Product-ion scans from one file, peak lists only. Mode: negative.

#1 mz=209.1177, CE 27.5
59.012 999 | 93.033 43 | 94.028 45 | 109.064 55 | 121.028 446 | 124.039 76 | 165.127 79 | 173.045 45 | 209.118 173

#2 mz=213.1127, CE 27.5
151.112 131 | 169.122 999 | 213.112 146

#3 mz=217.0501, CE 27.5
59.012 77 | 129.070 397 | 147.044 62 | 157.086 91 | 173.060 999 | 217.050 86

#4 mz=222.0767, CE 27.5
59.012 71 | 74.023 999 | 147.044 105 | 222.077 293

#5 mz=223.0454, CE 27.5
71.012 669 | 72.992 461 | 73.028 389 | 85.028 757 | 99.007 343 | 115.002 357 | 129.018 339 | 204.998 999 | 205.035 443 | 223.045 604

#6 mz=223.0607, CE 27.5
59.012 180 | 85.028 46 | 87.007 203 | 91.054 923 | 117.070 192 | 133.065 374 | 161.060 513 | 163.039 791 | 179.071 63 | 223.061 999

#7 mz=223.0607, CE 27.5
93.033 218 | 121.028 445 | 134.036 525 | 149.023 777 | 152.010 151 | 163.039 191 | 164.047 287 | 193.014 643 | 208.037 999 | 223.061 405

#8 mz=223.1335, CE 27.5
59.012 203 | 99.080 43 | 121.065 44 | 179.143 999 | 223.133 97

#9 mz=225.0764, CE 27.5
121.028 499 | 166.063 999 | 181.086 63 | 210.053 204 | 225.076 527

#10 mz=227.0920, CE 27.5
72.992 999 | 75.007 48 | 112.987 47 | 151.076 54 | 152.083 44 | 165.091 127 | 183.102 636 | 209.081 43 | 227.092 824

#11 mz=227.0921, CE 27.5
109.065 103 | 113.060 45 | 135.080 69 | 137.096 910 | 139.112 121 | 165.091 66 | 183.102 999 | 227.092 405

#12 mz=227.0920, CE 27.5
113.059 74 | 139.112 41 | 165.091 84 | 183.102 999 | 227.092 468

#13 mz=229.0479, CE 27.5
78.958 999 | 87.007 947 | 96.968 868 | 99.008 85 | 112.987 182 | 114.055 217 | 138.979 84 | 142.974 172 | 166.975 100 | 211.001 86

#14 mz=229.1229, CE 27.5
157.065 124 | 171.044 100 | 185.060 353 | 186.068 103 | 229.123 999

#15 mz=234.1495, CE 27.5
59.012 45 | 60.016 13 | 94.036 7 | 174.049 11 | 179.070 7 | 218.118 26 | 219.126 12 | 234.150 999

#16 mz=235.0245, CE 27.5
147.044 999 | 191.034 427

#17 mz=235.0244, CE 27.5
91.054 42 | 119.049 999 | 135.044 45 | 147.044 171 | 163.039 63 | 179.034 194 | 235.025 43

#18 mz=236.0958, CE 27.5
63.961 988 | 79.956 999 | 116.053 433 | 126.128 112 | 172.133 114 | 188.111 219 | 193.123 142 | 236.096 749

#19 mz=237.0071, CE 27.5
71.012 313 | 84.020 50 | 87.007 50 | 105.000 92 | 115.002 709 | 120.995 999 | 148.990 63 | 237.007 141

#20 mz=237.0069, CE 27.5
71.012 331 | 73.028 52 | 99.007 47 | 105.000 91 | 115.002 766 | 120.995 999 | 148.990 63 | 204.998 160 | 237.007 140

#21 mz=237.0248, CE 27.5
59.012 99 | 71.012 559 | 72.992 232 | 73.028 314 | 87.007 94 | 89.023 195 | 99.007 287 | 112.987 112 | 115.002 440 | 204.998 999

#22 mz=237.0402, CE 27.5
133.028 75 | 134.036 999 | 137.023 122 | 149.060 173 | 178.026 495 | 193.050 146 | 193.123 46 | 222.016 108 | 237.040 719

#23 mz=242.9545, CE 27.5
71.012 739 | 73.028 227 | 75.007 230 | 98.000 381 | 99.007 375 | 126.979 284 | 154.974 334 | 172.985 611 | 180.954 266 | 242.955 999

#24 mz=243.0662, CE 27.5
183.044 507 | 184.052 645 | 187.039 136 | 228.043 999 | 229.046 42 | 243.066 269

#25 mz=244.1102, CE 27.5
158.036 48 | 159.044 32 | 172.052 59 | 173.060 191 | 186.031 124 | 187.039 72 | 201.055 320 | 202.060 32 | 217.123 43 | 244.110 999

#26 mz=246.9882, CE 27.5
91.017 93 | 119.013 163 | 147.008 317 | 175.003 629 | 218.993 999 | 219.996 45 | 246.988 206

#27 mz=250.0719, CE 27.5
71.012 62 | 88.039 835 | 91.054 54 | 114.018 49 | 115.002 148 | 132.029 999 | 250.072 205

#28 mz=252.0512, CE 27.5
59.012 438 | 71.012 71 | 93.033 187 | 115.002 122 | 118.029 152 | 136.039 999 | 137.023 69 | 164.071 79 | 193.071 98 | 252.051 266

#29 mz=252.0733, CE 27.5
59.012 179 | 79.956 999 | 188.111 91 | 252.073 400

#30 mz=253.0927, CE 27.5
59.012 999 | 161.045 78 | 193.071 206

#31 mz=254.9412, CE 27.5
58.005 67 | 72.992 601 | 93.033 133 | 107.049 199 | 133.028 101 | 147.044 69 | 149.060 107 | 165.055 999 | 179.034 288 | 193.050 224

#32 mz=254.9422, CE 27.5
58.005 53 | 72.992 579 | 93.033 131 | 107.049 182 | 133.028 96 | 147.044 50 | 149.060 97 | 165.055 999 | 179.034 307 | 193.050 236

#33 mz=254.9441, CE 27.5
58.005 67 | 72.992 592 | 93.033 123 | 107.049 183 | 133.028 100 | 147.044 67 | 149.060 110 | 165.055 999 | 179.034 298 | 193.050 235

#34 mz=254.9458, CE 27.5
58.005 61 | 72.992 557 | 93.033 115 | 107.049 182 | 133.028 95 | 147.044 63 | 149.060 105 | 165.055 999 | 179.034 282 | 193.050 221

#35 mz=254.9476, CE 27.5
58.005 56 | 72.992 557 | 93.033 120 | 107.049 172 | 133.028 99 | 147.044 55 | 149.060 102 | 165.055 999 | 179.034 284 | 193.050 230

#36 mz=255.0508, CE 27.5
72.992 605 | 93.033 138 | 107.049 206 | 133.028 91 | 147.044 61 | 149.060 106 | 165.055 999 | 179.034 293 | 193.050 224 | 255.051 810

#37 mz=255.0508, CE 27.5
58.005 68 | 72.992 583 | 93.033 128 | 107.049 184 | 133.028 94 | 149.060 105 | 165.055 999 | 179.034 292 | 193.050 244 | 255.051 803

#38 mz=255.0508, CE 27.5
72.992 551 | 93.033 121 | 107.049 175 | 133.028 97 | 147.044 61 | 149.060 115 | 165.055 999 | 179.034 297 | 193.050 234 | 255.051 808

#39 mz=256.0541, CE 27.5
59.012 521 | 60.016 122 | 61.017 149 | 72.992 619 | 108.052 138 | 165.055 465 | 166.058 892 | 180.037 247 | 194.053 230 | 256.054 999

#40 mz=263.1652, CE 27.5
59.012 286 | 71.049 603 | 89.023 107 | 97.064 235 | 123.080 60 | 165.127 57 | 191.107 66 | 219.139 247 | 219.175 122 | 263.165 999

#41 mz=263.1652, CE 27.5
59.012 101 | 83.049 25 | 95.049 43 | 111.080 347 | 137.096 77 | 149.096 120 | 167.107 50 | 219.140 52 | 219.175 168 | 263.165 999

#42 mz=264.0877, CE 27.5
102.055 585 | 128.034 533 | 146.045 999 | 264.088 203

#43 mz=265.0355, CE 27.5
133.028 73 | 134.036 999 | 137.023 132 | 149.060 208 | 162.031 102 | 178.026 539 | 193.050 738 | 206.021 202 | 221.045 207 | 265.035 74

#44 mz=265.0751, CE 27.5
59.012 72 | 87.007 112 | 99.080 47 | 120.995 556 | 143.070 125 | 177.018 30 | 177.058 745 | 178.061 40 | 265.075 999

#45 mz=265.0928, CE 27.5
57.033 17 | 59.012 396 | 71.012 164 | 85.028 210 | 89.023 218 | 101.023 142 | 103.039 323 | 113.023 72 | 119.034 95 | 265.093 999

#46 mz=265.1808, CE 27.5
59.012 227 | 71.049 55 | 78.958 165 | 93.033 45 | 134.046 81 | 163.148 48 | 203.180 127 | 207.138 801 | 247.170 662 | 265.181 999

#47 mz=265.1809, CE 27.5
59.012 43 | 69.033 22 | 151.112 17 | 155.070 21 | 167.107 376 | 195.102 90 | 203.180 37 | 228.100 27 | 247.170 136 | 265.181 999

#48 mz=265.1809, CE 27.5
59.012 278 | 71.049 91 | 96.959 63 | 112.984 43 | 134.046 72 | 163.148 37 | 203.180 101 | 207.138 501 | 247.170 425 | 265.181 999

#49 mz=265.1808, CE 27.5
59.012 366 | 96.959 206 | 97.064 67 | 113.096 376 | 134.046 184 | 139.112 137 | 143.070 72 | 221.190 100 | 247.170 82 | 265.181 999

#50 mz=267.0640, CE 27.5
78.958 392 | 96.968 999

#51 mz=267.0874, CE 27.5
59.012 45 | 73.028 93 | 87.007 709 | 93.033 49 | 146.036 637 | 161.060 219 | 164.047 423 | 179.070 999 | 267.087 117

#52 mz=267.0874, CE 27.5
87.007 690 | 135.044 240 | 146.036 700 | 161.060 238 | 164.047 468 | 179.035 270 | 179.070 999 | 267.089 90

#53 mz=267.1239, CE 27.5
161.132 51 | 179.143 999 | 223.134 194 | 267.125 70

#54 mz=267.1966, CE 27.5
59.012 84 | 73.028 27 | 149.096 35 | 167.107 367 | 231.176 17 | 249.186 282 | 250.189 15 | 267.197 999

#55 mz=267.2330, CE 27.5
267.233 999

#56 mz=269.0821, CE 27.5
109.028 541 | 119.049 60 | 121.028 45 | 123.044 53 | 129.033 75 | 145.028 127 | 146.036 268 | 147.044 999 | 159.044 363 | 269.082 612

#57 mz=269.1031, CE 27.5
87.007 999 | 121.028 181 | 166.063 864 | 181.086 528 | 269.103 196

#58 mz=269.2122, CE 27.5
97.064 12 | 99.080 37 | 113.096 23 | 125.059 9 | 143.070 40 | 153.127 8 | 223.205 6 | 251.201 7 | 267.197 16 | 269.212 999

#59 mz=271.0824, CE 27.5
71.012 54 | 83.012 62 | 97.064 67 | 125.023 44 | 125.060 47 | 125.096 353 | 137.060 55 | 153.091 134 | 197.081 51 | 271.082 999

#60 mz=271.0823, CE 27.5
71.012 125 | 97.064 143 | 124.987 102 | 142.997 356 | 154.997 375 | 173.008 605 | 197.045 337 | 209.081 94 | 241.071 394 | 271.082 999

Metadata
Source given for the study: Ginkgo biloba
Mass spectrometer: Q Exactive
Title: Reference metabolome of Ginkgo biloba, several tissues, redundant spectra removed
